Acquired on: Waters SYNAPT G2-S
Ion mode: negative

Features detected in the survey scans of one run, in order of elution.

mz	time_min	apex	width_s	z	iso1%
232.927	0.08	2.9e2	1	-	-
82.958	0.08	1.9e2	2	-	-
408.278	0.16	2.7e2	1	-	-
201.028	0.16	1.8e2	2	-	-
232.926	0.19	2.2e2	2	-	-
408.278	0.20	2.0e2	2	-	-
154.950	0.21	2.4e2	3	-	-
141.020	0.22	2.9e2	10	-	-
116.975	0.32	2.0e2	1	-	-
218.008	0.37	2.1e2	3	-	-
141.020	0.39	3.6e2	1	-	-
283.264	0.40	6.0e2	2	-	-
154.951	0.44	2.1e2	1	-	-
232.928	0.49	2.3e2	4	-	-
82.957	0.52	2.3e2	5	-	-
255.234	0.53	2.9e2	4	-	-
218.010	0.54	1.8e2	1	-	-
283.260	0.59	2.6e2	2	-	-
116.975	0.60	1.8e2	3	-	-
82.957	0.64	1.9e2	2	-	-
255.233	0.66	3.8e2	1	-	-
116.976	0.66	2.0e2	1	-	-
407.273	0.66	1.9e2	2	-	-
283.264	0.70	5.5e2	6	-	-
172.960	0.71	2.2e2	4	-	-
59.016	0.74	2.7e2	2	-	-
154.949	0.76	1.9e2	3	-	-
218.007	0.79	1.9e2	12	-	-
283.263	0.81	5.1e2	3	-	-
141.019	0.86	5.0e2	1	-	-
232.926	0.86	2.0e2	1	-	-
154.950	0.88	2.3e2	1	-	-
232.924	0.88	1.9e2	3	-	-
172.958	0.90	2.3e2	3	-	-
154.949	0.97	2.3e2	2	-	-
141.019	0.97	4.6e2	2	-	-
116.974	0.97	2.0e2	2	-	-
232.925	1.04	2.5e2	7	-	-
172.959	1.05	2.4e2	3	-	-
172.960	1.11	2.5e2	5	-	-
